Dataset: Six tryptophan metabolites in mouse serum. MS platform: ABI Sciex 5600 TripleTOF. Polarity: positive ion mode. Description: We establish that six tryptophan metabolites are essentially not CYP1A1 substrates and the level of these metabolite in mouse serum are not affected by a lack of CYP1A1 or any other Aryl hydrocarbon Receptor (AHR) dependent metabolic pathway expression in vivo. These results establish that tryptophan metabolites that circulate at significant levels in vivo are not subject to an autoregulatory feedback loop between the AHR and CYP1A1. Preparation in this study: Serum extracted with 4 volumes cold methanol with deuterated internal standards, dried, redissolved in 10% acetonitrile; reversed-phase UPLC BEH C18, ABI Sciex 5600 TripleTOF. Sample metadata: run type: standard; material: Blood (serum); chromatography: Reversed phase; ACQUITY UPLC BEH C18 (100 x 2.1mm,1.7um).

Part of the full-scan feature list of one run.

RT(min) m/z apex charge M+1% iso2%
3.01 171.9928 2.4e2 - - -
3.01 279.1811 2.3e2 - - -
3.01 191.9364 2.3e2 - - -
3.01 287.1468 2.2e2 - - -
3.01 511.3505 2.1e2 - - -
3.01 575.3438 2.1e2 - - -
3.01 307.0840 2.0e2 - - -
3.01 505.3319 2.0e2 - - -
3.01 445.2353 1.7e2 - - -
3.01 139.9875 1.5e2 - - -
3.01 453.3072 1.5e2 - - -
3.01 123.0437 1.5e2 - - -
3.01 445.1206 1.5e2 - - -
3.01 426.3094 1.4e2 - - -
3.01 193.1199 1.3e2 - - -
3.01 124.0727 1.2e2 - - -
3.01 231.1591 1.1e2 - - -
3.01 145.0341 7.7e1 - - -
3.01 263.8636 7.5e1 - - -
3.01 75.0441 6.7e1 - - -
3.01 52.0052 5.2e1 - - -
3.01 109.1015 4.8e1 - - -
3.05 305.1549 5.5e1 - - -
3.05 228.0885 5.5e1 - - -
3.05 306.8953 4.7e1 - - -
3.09 262.8579 1.2e2 - - -
3.09 519.1381 9.3e1 - - -
3.09 136.9249 7.0e1 - - -
3.09 68.9822 5.8e1 - - -
3.13 373.1032 1.1e2 - - -
3.13 179.1052 6.0e1 - - -
3.17 194.1176 1.1e3 - - -
3.17 204.0988 3.3e2 - - -
3.17 368.2726 1.1e2 - - -
3.17 355.1095 9.9e1 - - -
3.17 239.0929 9.6e1 - - -
3.17 410.2839 8.4e1 - - -
3.17 347.2458 7.8e1 - - -
3.17 184.9620 6.7e1 - - -
3.17 299.1077 6.6e1 - - -
3.17 468.3266 6.5e1 - - -
3.17 153.1271 5.6e1 - - -
3.21 234.0996 5.2e2 - - -
3.21 230.8906 2.7e2 - - -
3.21 329.1581 2.4e2 - - -
3.21 289.2033 2.1e2 - - -
3.21 272.1552 2.0e2 - - -
3.21 209.0787 1.6e2 - - -
3.21 100.9311 1.6e2 - - -
3.21 151.0360 1.5e2 - - -
3.21 308.2051 1.5e2 - - -
3.21 221.1549 1.4e2 - - -
3.21 414.2694 1.4e2 - - -
3.21 315.8403 1.0e2 - - -
3.21 139.0750 8.7e1 - - -
3.21 286.2849 7.6e1 - - -
3.21 392.8152 6.7e1 - - -
3.21 125.9653 5.9e1 - - -
3.21 327.1424 5.1e1 - - -
3.25 178.1224 2.2e2 - - -
3.25 141.0532 1.4e2 - - -
3.25 245.1001 8.6e1 - - -
3.29 171.0636 1.5e2 - - -
3.29 160.9625 8.9e1 - - -
3.33 122.0959 1.6e2 - - -
3.33 212.0541 4.9e1 - - -
3.37 241.0675 1.9e2 - - -
3.37 517.3009 1.2e2 - - -
3.37 360.2081 1.2e2 - - -
3.37 436.3436 1.0e2 - - -
3.37 119.0865 8.3e1 - - -
3.37 237.8657 8.2e1 - - -
3.37 69.0444 7.6e1 - - -
3.37 441.2964 7.2e1 - - -
3.37 244.1245 7.1e1 - - -
3.37 357.1489 6.5e1 - - -
3.37 230.8917 5.8e1 - - -
3.37 158.0032 5.3e1 - - -
3.41 113.9629 5.9e2 - - -
3.41 313.1430 2.9e2 - - -
3.41 69.0128 1.8e2 - - -
3.41 316.1810 1.7e2 - - -
3.41 345.1879 1.6e2 - - -
3.41 138.9719 1.6e2 - - -
3.41 289.1274 1.5e2 - - -
3.41 215.0896 1.2e2 - - -
3.41 116.9742 1.2e2 - - -
3.41 591.3741 1.2e2 - - -
3.41 279.8615 1.0e2 - - -
3.41 101.9642 7.3e1 - - -
3.45 330.1943 1.2e2 - - -
3.45 525.3652 1.1e2 - - -
3.45 214.1139 8.1e1 - - -
3.45 226.9519 5.3e1 - - -
3.45 70.0125 3.9e1 - - -
3.49 131.9691 1.3e2 - - -
3.53 256.0625 1.4e2 - - -
3.53 187.0713 1.3e2 - - -
3.53 373.0989 1.2e2 - - -
3.53 209.9415 1.1e2 - - -
3.53 269.0742 1.0e2 - - -
3.53 153.0533 1.0e2 - - -
3.53 177.0889 9.6e1 - - -
3.53 107.9497 7.8e1 - - -
3.53 223.9886 7.2e1 - - -
3.53 253.1808 6.6e1 - - -
3.53 124.0721 6.4e1 - - -
3.53 253.8367 6.2e1 - - -
3.57 475.2912 2.5e2 - - -
3.57 459.2574 2.3e2 - - -
3.57 163.0762 2.0e2 - - -
3.57 297.1057 1.7e2 - - -
3.57 296.8614 1.5e2 - - -
3.57 249.1839 1.2e2 - - -
3.57 377.8442 1.1e2 - - -
3.57 304.8917 1.1e2 - - -
3.57 245.0779 1.1e2 - - -
3.57 432.2673 1.0e2 - - -
3.57 271.0333 1.0e2 - - -
3.57 215.0673 9.6e1 - - -
3.57 583.4051 9.1e1 - - -
3.57 388.2369 8.9e1 - - -
3.57 355.0697 6.5e1 - - -
3.57 117.9575 6.4e1 - - -
3.57 223.0636 5.6e1 - - -
3.61 217.1054 1.1e3 - - -
3.61 316.1851 1.9e2 - - -
3.61 374.2224 1.6e2 - - -
3.61 453.3046 1.6e2 - - -
3.61 302.1654 1.4e2 - - -
3.61 332.2108 1.4e2 - - -
3.61 214.9155 1.4e2 - - -
3.61 185.9227 1.2e2 - - -
3.61 184.9247 1.2e2 - - -
3.61 344.1798 1.2e2 - - -
3.61 199.0577 1.0e2 - - -
3.61 87.0448 1.0e2 - - -
3.64 171.0629 1.1e2 - - -
3.64 301.0761 8.2e1 - - -
3.68 255.0591 9.5e2 - - -
3.68 277.8611 7.2e1 - - -
3.72 181.9257 6.9e1 - - -
3.72 153.0912 5.3e1 - - -
3.76 821.3738 1.9e2 - - -
3.76 213.0746 1.4e2 - - -
3.76 473.2728 1.1e2 - - -
3.76 324.2378 8.6e1 - - -
3.76 327.0795 6.5e1 - - -
3.76 134.0817 4.6e1 - - -
3.80 194.1176 5.0e2 - - -
3.80 327.1781 3.1e2 - - -
3.80 351.2385 3.0e2 - - -
3.80 547.3416 2.3e2 - - -
3.80 279.0918 1.9e2 - - -
3.80 355.1103 1.6e2 - - -
3.80 287.1493 1.5e2 - - -
3.80 341.0938 1.4e2 - - -
3.80 445.1209 1.0e2 - - -
3.80 228.0866 9.3e1 - - -
3.80 160.9651 7.8e1 - - -
3.80 158.0870 7.7e1 - - -
3.80 67.5224 6.2e1 - - -
3.80 135.9446 5.7e1 - - -
3.84 216.1299 7.4e1 - - -
3.84 384.3075 6.0e1 - - -
3.84 109.1007 5.1e1 - - -
3.88 256.0799 9.5e1 - - -
3.88 155.0025 5.5e1 - - -
3.88 137.0585 3.3e1 - - -
3.92 201.0743 1.4e2 - - -
3.92 174.9545 1.2e2 - - -
3.92 245.0997 1.1e2 - - -
3.92 172.9762 1.1e2 - - -
3.92 125.0944 8.0e1 - - -
3.92 276.8966 7.8e1 - - -
3.92 226.9118 6.9e1 - - -
3.92 158.0036 6.4e1 - - -
3.96 184.0588 1.9e2 - - -
3.96 303.8828 1.5e2 - - -
3.96 151.1113 1.3e2 - - -
3.96 210.9277 1.2e2 - - -
3.96 288.9214 1.2e2 - - -
3.96 286.1348 1.0e2 - - -
3.96 505.3349 1.0e2 - - -
3.96 121.0282 9.1e1 - - -
3.96 219.8971 8.7e1 - - -
3.96 191.1041 7.9e1 - - -
3.96 186.9829 7.8e1 - - -
3.96 271.2628 7.4e1 - - -
3.96 91.0536 7.0e1 - - -
3.96 177.0537 6.3e1 - - -
3.96 101.9632 5.8e1 - - -
4.00 269.1362 2.2e2 - - -
4.00 440.3226 1.4e2 - - -
4.00 155.0679 1.2e2 - - -
4.00 184.9243 1.0e2 - - -
4.00 223.9883 9.9e1 - - -
4.00 130.9336 9.7e1 - - -
4.00 73.5320 8.9e1 - - -
4.00 517.3016 8.6e1 - - -
